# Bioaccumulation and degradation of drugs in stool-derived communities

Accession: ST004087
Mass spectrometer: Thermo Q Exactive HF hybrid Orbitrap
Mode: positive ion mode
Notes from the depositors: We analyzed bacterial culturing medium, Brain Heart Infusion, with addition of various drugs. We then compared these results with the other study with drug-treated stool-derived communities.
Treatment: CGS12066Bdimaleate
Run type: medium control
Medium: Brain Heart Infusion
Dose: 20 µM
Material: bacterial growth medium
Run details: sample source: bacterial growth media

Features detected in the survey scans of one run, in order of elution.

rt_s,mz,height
157,419.2442,4.5e5
157,310.1399,4.4e5
157,785.4399,4.1e5
157,122.0814,3.9e5
158,217.0820,4.6e6
158,169.0973,4.3e6
158,247.1404,2.7e6
158,312.1112,2.6e6
158,407.2290,2.3e6
158,763.9134,1.6e6
158,506.2986,1.6e6
158,336.1588,1.4e6
158,355.1980,1.1e6
158,521.2825,1.0e6
158,408.1980,9.9e5
158,403.2189,8.8e5
158,65.2854,8.6e5
158,413.2396,8.4e5
158,152.0707,8.4e5
158,409.1822,8.3e5
158,256.1293,7.7e5
158,368.2296,7.5e5
158,520.2978,7.3e5
158,314.1347,6.7e5
158,65.2865,6.5e5
158,663.3828,5.3e5
158,329.1457,5.3e5
158,821.3852,5.3e5
158,435.2718,5.3e5
158,513.3033,5.1e5
158,231.1704,4.7e5
158,148.0605,4.0e5
158,360.1404,4.0e5
158,253.1124,3.4e5
158,320.1818,4.5e6
158,303.1454,4.3e6
158,279.1375,4.3e6
158,277.0854,4.0e6
158,856.4417,4.0e6
158,578.2855,2.7e6
158,761.4366,1.5e6
158,239.1503,1.0e6
158,878.4248,8.9e5
158,393.2496,8.0e5
158,534.2592,5.8e5
158,626.8692,5.7e5
158,298.1376,5.6e5
158,848.9289,5.2e5
158,484.3245,5.2e5
158,246.1561,5.1e5
158,171.1129,4.9e5
158,600.2671,4.7e5
158,289.1871,4.7e5
158,498.2925,4.0e5
158,402.2906,3.9e5
158,356.1929,3.8e5
158,405.2347,3.5e5
158,444.2094,3.4e5
158,79.0217,4.2e6
158,504.2465,1.5e6
158,280.0907,1.2e6
158,171.0765,9.4e5
158,199.1078,8.8e5
158,476.2357,7.6e5
158,535.2514,7.4e5
158,265.1218,7.1e5
158,228.0981,5.6e5
158,340.1983,5.1e5
158,280.1295,4.8e5
158,517.2619,4.6e5
158,145.0973,4.4e5
158,465.2015,4.3e5
158,272.1355,4.2e5
158,331.1611,4.2e5
159,337.6792,2.1e6
159,282.1426,2.0e6
159,436.2167,1.6e6
159,447.2275,1.1e6
159,198.0737,1.0e6
159,259.1291,9.6e5
159,433.1934,8.7e5
159,341.1823,7.7e5
159,241.0818,6.3e5
159,466.2070,6.1e5
159,147.0765,5.9e5
159,519.3145,5.7e5
159,385.0735,5.3e5
159,400.1979,4.9e5
159,204.0867,4.3e5
159,168.5850,4.2e5
159,126.0915,4.0e5
159,143.1180,3.4e5
159,352.1515,3.3e5
159,239.1027,4.7e6
159,276.1556,4.2e6
159,237.0904,3.7e6
159,112.0760,2.7e6
159,347.1564,2.0e6
159,158.0813,1.9e6
159,84.0812,1.4e6
159,194.1653,1.2e6
159,104.5818,8.4e5
159,74.9268,8.2e5
159,216.0980,7.8e5
159,65.0394,6.2e5
159,300.1671,5.3e5
159,114.1028,4.8e5
159,355.1615,4.4e5
159,269.1243,4.4e5
159,177.0887,4.3e5
159,107.0610,4.3e5
159,74.9282,4.2e5
159,65.0405,4.2e5
159,687.4038,3.9e5
159,507.2124,3.6e5
159,129.0548,3.6e5
159,272.1718,3.6e5
160,133.0739,2.1e6
160,528.2657,2.0e6
160,350.1382,1.4e6
160,391.2315,1.3e6
160,307.1612,1.2e6
160,263.1464,1.0e6
160,254.1864,8.9e5
160,114.0664,8.3e5
160,852.4970,7.7e5
160,547.2517,7.5e5
160,433.2295,5.3e5
160,350.1746,5.2e5
160,543.3153,5.1e5
160,234.1451,4.7e5
160,363.1962,4.0e5
160,110.0604,3.6e5
160,540.2305,3.4e5
160,331.1977,4.3e6
160,343.1978,2.5e6
160,264.1013,1.9e6
160,91.0524,1.3e6
160,374.1381,1.2e6
160,310.1674,1.1e6
160,531.2776,8.2e5
160,342.2140,7.1e5
160,445.2295,7.0e5
160,500.2718,6.8e5
160,265.0587,6.6e5
160,773.4305,5.3e5
160,485.2723,5.2e5
160,328.1390,4.3e5
160,556.3095,4.0e5
160,444.3182,3.8e5
160,114.0552,3.7e5
160,359.2654,4.5e6
160,527.2466,3.4e6
160,279.1011,3.1e6
160,281.1133,3.0e6
160,619.3274,2.1e6
160,562.2543,1.9e6
160,401.2033,1.9e6
160,465.2824,1.8e6
160,366.1639,1.6e6
160,458.2611,1.6e6
160,195.1130,1.1e6
160,464.2145,9.1e5
160,201.1234,8.9e5
160,407.2654,8.9e5
160,164.0919,7.7e5
160,314.1711,7.5e5
160,254.1113,7.1e5
160,687.3555,7.0e5
160,131.0817,6.3e5
160,86.0443,5.7e5
160,458.3089,5.6e5
160,590.3029,5.5e5
160,255.1454,5.0e5
160,412.2195,4.9e5
160,159.1129,4.6e5
160,69.8116,3.9e5
160,293.1610,3.6e5
160,86.0459,3.4e5
161,306.1660,4.7e6
161,373.2811,3.2e6
161,157.0609,1.9e6
161,277.1396,1.7e6
161,230.1138,1.6e6
161,262.1287,1.6e6
161,325.1491,1.3e6
161,488.2719,1.0e6
161,275.1240,8.6e5
161,340.1499,8.5e5
161,589.3193,8.3e5
161,767.3569,5.8e5
161,266.1601,5.8e5
161,301.1400,5.6e5
161,498.3403,5.1e5
161,691.3796,4.3e5
161,511.2879,3.4e5
161,233.1497,2.1e6
161,268.1270,1.7e6
161,388.1354,1.3e6
161,133.0609,1.3e6
161,527.2822,1.1e6
161,546.2766,1.1e6
161,382.2452,8.3e5
161,499.2882,8.3e5
161,491.2830,8.2e5
161,308.1275,5.8e5
161,459.2454,5.7e5
161,316.1776,5.3e5
161,61.5365,4.3e5
161,242.1137,3.7e5
161,541.3459,3.3e5
162,423.1979,2.2e6
162,271.1290,1.6e6
162,280.2021,1.6e6
162,118.0614,1.5e6
162,276.1379,1.1e6
162,857.4254,6.2e5
162,61.5356,5.3e5
162,388.2075,5.0e5
162,249.6737,3.7e5
162,465.2192,3.5e5
162,437.2032,4.7e6
162,497.2723,3.9e6
162,290.1712,3.7e6
162,528.2303,2.7e6
162,374.2033,1.4e6
162,418.2296,8.7e5
162,363.1513,8.6e5
162,67.2895,8.5e5
162,425.2511,5.8e5
162,67.2906,5.5e5
162,367.1979,4.9e5
162,614.8401,4.3e5
162,777.3745,3.9e5
162,330.1663,3.6e5
162,519.2543,3.5e5
162,315.1663,4.6e6
162,755.3938,4.5e6
162,79.0217,4.4e6
162,83.0608,2.3e6
162,214.1187,2.2e6
162,362.1924,1.9e6
162,333.1769,1.8e6
162,84.0448,1.6e6
162,635.2839,1.5e6
162,121.0628,1.0e6
162,530.2947,9.5e5
162,460.2407,8.8e5
162,328.1980,8.7e5
162,244.1657,8.7e5
162,472.2396,8.3e5
162,404.2143,8.2e5
162,158.1177,8.0e5
162,415.2190,8.0e5
162,391.2188,7.5e5
162,212.1031,7.4e5
162,432.2456,7.1e5
162,360.1876,7.1e5
162,671.3506,6.6e5
162,565.2619,6.6e5
162,206.1025,6.5e5
162,508.2393,6.4e5
162,492.2667,6.0e5
162,385.2083,5.9e5
162,215.1026,5.8e5
162,892.4453,5.3e5
162,775.3985,5.2e5
162,577.3350,4.9e5
162,276.1461,4.6e5
162,251.1140,4.6e5
162,372.1882,4.5e5
162,399.2238,4.4e5
162,148.0605,4.1e5
162,61.7816,3.9e5
162,70.0352,3.6e5
162,120.4351,3.5e5
163,466.2276,4.2e6
163,348.1767,3.8e6
163,278.1167,2.2e6
163,311.1239,1.9e6
163,646.3412,1.6e6
163,381.1874,1.5e6
163,373.2560,1.3e6
163,665.3144,9.9e5
163,419.2435,8.9e5
163,545.2366,8.8e5
163,506.2343,8.7e5
163,419.2141,8.7e5
163,513.3397,8.5e5
163,377.2034,8.3e5
163,879.4576,8.0e5
163,296.1246,8.0e5
163,529.2978,6.3e5
163,474.2563,5.7e5
163,337.1494,5.4e5
163,461.2241,5.1e5
163,259.1407,5.0e5
163,425.1069,5.0e5
163,344.1344,4.7e5
163,393.1782,4.5e5
163,451.2651,4.5e5
163,369.1760,4.3e5
163,89.0601,4.3e5
163,98.0604,4.2e5
163,586.3199,3.9e5
163,184.0718,2.8e6
163,456.3184,1.9e6
163,359.1927,1.2e6
163,288.1556,1.2e6
163,421.2558,9.1e5
163,297.1083,6.8e5
163,227.1391,5.9e5
163,125.0711,4.9e5
163,143.0816,4.5e5
163,111.0598,3.5e5
164,244.0938,4.4e6
164,304.1505,4.3e6
164,244.6472,2.7e6
164,571.3088,2.1e6
164,134.0813,1.6e6
164,301.1507,1.6e6
164,422.2135,1.6e6
164,95.0607,1.5e6
164,337.1608,1.3e6
164,835.4188,7.8e5
164,260.1244,7.1e5
164,413.2031,7.1e5
164,282.1814,6.3e5
164,409.2195,5.9e5
164,609.2286,5.9e5
164,274.1518,5.8e5
164,290.1348,5.6e5
164,272.1244,5.6e5
164,188.0918,5.3e5
164,158.0812,5.1e5
164,438.2348,4.6e5
164,382.1609,4.0e5
164,430.2299,4.1e6
164,390.1871,4.0e6
164,431.2138,2.1e6
164,528.2663,2.0e6
164,662.3259,1.9e6
164,488.2880,1.8e6
164,450.2563,1.5e6
164,559.3275,1.1e6
164,458.2251,1.1e6
164,284.1969,9.3e5
164,868.4051,9.1e5
164,471.2568,8.3e5
164,515.2831,7.7e5
164,152.0568,6.3e5
164,423.2601,5.7e5
164,387.1511,5.7e5
164,472.2043,5.5e5
164,377.1750,5.2e5
164,224.1129,4.9e5
164,414.1985,3.8e5
164,352.1980,3.5e5
164,357.1770,3.2e6
164,91.5521,2.3e6
164,110.0716,2.1e6
164,212.1759,1.6e6
164,91.5540,1.6e6
164,251.1503,1.5e6
164,416.2867,1.4e6
164,516.2669,9.9e5
164,385.2560,7.4e5
164,253.1296,7.4e5
164,338.1353,7.0e5
164,223.1555,5.4e5
164,269.1245,5.4e5
164,234.1239,5.4e5
164,166.0612,5.2e5
164,377.2214,4.7e5
164,91.8031,4.4e5
164,302.1458,4.2e5
164,155.0929,3.9e5
164,406.1820,3.9e5
165,266.1864,4.6e6
165,157.0973,1.8e6
165,129.1024,1.4e6
165,316.1506,1.2e6
165,478.2300,1.2e6
165,275.1351,1.0e6
165,393.2502,9.3e5
165,284.1219,7.4e5
165,64.7019,7.3e5
165,430.3025,7.2e5
165,386.2034,6.4e5
165,474.3288,6.3e5
165,288.1664,4.6e5
165,64.7030,4.1e5
165,292.1029,3.8e5
165,540.3178,3.6e5
165,114.1028,3.3e5
165,145.5788,3.3e5
165,310.1399,3.0e6
165,573.3147,2.4e6
165,231.1107,1.8e6
165,595.3203,1.6e6
